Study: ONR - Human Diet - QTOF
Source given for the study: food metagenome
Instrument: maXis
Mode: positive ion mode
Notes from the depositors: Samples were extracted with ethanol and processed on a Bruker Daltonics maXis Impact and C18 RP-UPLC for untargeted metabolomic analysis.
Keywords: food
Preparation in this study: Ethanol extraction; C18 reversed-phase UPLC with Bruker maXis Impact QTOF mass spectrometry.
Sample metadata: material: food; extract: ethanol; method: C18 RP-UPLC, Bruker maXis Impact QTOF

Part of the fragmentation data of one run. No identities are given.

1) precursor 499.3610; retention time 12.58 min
m/z 123.0411, Int. 9
m/z 137.0550, Int. 8
m/z 195.1014, Int. 6
m/z 209.0800, Int. 12
m/z 497.2237, Int. 10
m/z 499.3607, Int. 100

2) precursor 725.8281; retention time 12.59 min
m/z 685.4381, Int. 31
m/z 686.4310, Int. 18
m/z 706.1529, Int. 9
m/z 706.4785, Int. 12
m/z 706.8217, Int. 4
m/z 725.8309, Int. 100

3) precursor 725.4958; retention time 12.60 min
m/z 117.0906, Int. 6
m/z 371.2489, Int. 8
m/z 411.3463, Int. 5
m/z 685.4374, Int. 77
m/z 686.4335, Int. 19
m/z 687.4506, Int. 5
m/z 706.1595, Int. 8
m/z 706.4841, Int. 16
m/z 706.8184, Int. 8
m/z 723.5887, Int. 5
m/z 725.4966, Int. 100

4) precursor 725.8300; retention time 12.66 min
m/z 237.1084, Int. 1
m/z 295.1512, Int. 1
m/z 496.3258, Int. 2
m/z 685.4341, Int. 13
m/z 686.4460, Int. 6
m/z 688.4443, Int. 1
m/z 722.4739, Int. 2
m/z 725.8297, Int. 100

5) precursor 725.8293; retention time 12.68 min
m/z 123.0412, Int. 1
m/z 175.1353, Int. 1
m/z 389.2459, Int. 1
m/z 409.2682, Int. 1
m/z 447.2803, Int. 1
m/z 467.3029, Int. 1
m/z 467.8153, Int. 1
m/z 625.5167, Int. 2
m/z 626.5229, Int. 2
m/z 661.9369, Int. 1
m/z 685.4355, Int. 13
m/z 686.4355, Int. 6
m/z 687.4445, Int. 2
m/z 725.8282, Int. 100

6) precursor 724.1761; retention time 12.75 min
m/z 123.0397, Int. 17
m/z 295.1499, Int. 12
m/z 409.7668, Int. 20
m/z 438.7896, Int. 17
m/z 496.3269, Int. 15
m/z 505.3404, Int. 10
m/z 625.5197, Int. 12
m/z 626.5134, Int. 12
m/z 661.0334, Int. 10
m/z 685.4321, Int. 100
m/z 686.4435, Int. 33
m/z 687.4318, Int. 16
m/z 721.4755, Int. 12
m/z 722.4848, Int. 12
m/z 722.5365, Int. 13

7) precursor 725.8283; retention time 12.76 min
m/z 237.1059, Int. 1
m/z 313.1969, Int. 1
m/z 351.2245, Int. 1
m/z 380.2452, Int. 1
m/z 409.2706, Int. 1
m/z 438.2833, Int. 1
m/z 447.2925, Int. 1
m/z 496.8290, Int. 1
m/z 679.4552, Int. 1
m/z 685.4334, Int. 6
m/z 686.4402, Int. 3
m/z 687.0841, Int. 1
m/z 687.4374, Int. 1
m/z 725.8278, Int. 100

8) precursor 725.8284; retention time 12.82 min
m/z 233.1765, Int. 1
m/z 365.1167, Int. 1
m/z 409.2687, Int. 1
m/z 437.2859, Int. 1
m/z 438.2951, Int. 1
m/z 461.2787, Int. 1
m/z 554.3705, Int. 1
m/z 626.5358, Int. 1
m/z 685.4349, Int. 9
m/z 686.4405, Int. 3
m/z 687.4457, Int. 1
m/z 723.5086, Int. 1
m/z 725.8286, Int. 100

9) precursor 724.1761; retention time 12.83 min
m/z 273.1821, Int. 8
m/z 410.2721, Int. 7
m/z 461.2640, Int. 9
m/z 467.8069, Int. 7
m/z 685.4362, Int. 100
m/z 686.4321, Int. 39
m/z 721.4810, Int. 8
m/z 722.4863, Int. 9

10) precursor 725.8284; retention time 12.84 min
m/z 438.2867, Int. 1
m/z 505.3388, Int. 1
m/z 554.3674, Int. 1
m/z 685.4365, Int. 6
m/z 686.4389, Int. 3
m/z 687.4454, Int. 1
m/z 723.4799, Int. 1
m/z 725.8273, Int. 100

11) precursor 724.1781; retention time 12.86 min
m/z 186.1267, Int. 10
m/z 438.7936, Int. 10
m/z 447.2897, Int. 8
m/z 496.3303, Int. 7
m/z 685.4365, Int. 100
m/z 686.4382, Int. 31
m/z 687.4454, Int. 11
m/z 687.7289, Int. 7
m/z 720.4776, Int. 7
m/z 721.3584, Int. 7
m/z 721.4730, Int. 14

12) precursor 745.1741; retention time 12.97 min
m/z 123.0423, Int. 5
m/z 329.1566, Int. 6
m/z 709.3915, Int. 10
m/z 725.5036, Int. 5
m/z 725.8256, Int. 19
m/z 726.8381, Int. 6
m/z 745.1748, Int. 100

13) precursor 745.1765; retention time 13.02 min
m/z 179.0688, Int. 3
m/z 183.0636, Int. 3
m/z 464.2284, Int. 3
m/z 709.3835, Int. 9
m/z 725.4995, Int. 7
m/z 725.8314, Int. 4
m/z 741.4631, Int. 3
m/z 743.4382, Int. 4
m/z 745.1752, Int. 100

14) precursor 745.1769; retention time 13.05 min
m/z 463.2175, Int. 4
m/z 496.3297, Int. 3
m/z 554.3783, Int. 2
m/z 709.3831, Int. 6
m/z 725.5038, Int. 3
m/z 726.1585, Int. 2
m/z 743.4056, Int. 2
m/z 743.4600, Int. 4
m/z 745.1774, Int. 100

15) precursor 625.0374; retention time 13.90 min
m/z 331.9556, Int. 1
m/z 393.9709, Int. 2
m/z 413.9767, Int. 2
m/z 415.9739, Int. 2
m/z 455.9882, Int. 2
m/z 475.9945, Int. 2
m/z 477.9909, Int. 4
m/z 540.0065, Int. 11
m/z 541.0103, Int. 1
m/z 558.0167, Int. 4
m/z 622.0291, Int. 100
m/z 623.0313, Int. 17

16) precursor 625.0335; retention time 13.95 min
m/z 331.9538, Int. 1
m/z 393.9718, Int. 2
m/z 413.9767, Int. 2
m/z 415.9724, Int. 2
m/z 455.9870, Int. 2
m/z 475.9939, Int. 2
m/z 477.9899, Int. 4
m/z 540.0061, Int. 11
m/z 541.0095, Int. 2
m/z 558.0178, Int. 4
m/z 622.0286, Int. 100
m/z 623.0309, Int. 18

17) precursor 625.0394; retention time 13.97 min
m/z 331.9543, Int. 1
m/z 393.9708, Int. 2
m/z 413.9780, Int. 1
m/z 415.9735, Int. 1
m/z 455.9890, Int. 2
m/z 475.9937, Int. 2
m/z 477.9899, Int. 4
m/z 540.0063, Int. 11
m/z 541.0107, Int. 1
m/z 558.0179, Int. 3
m/z 622.0289, Int. 100
m/z 623.0314, Int. 18
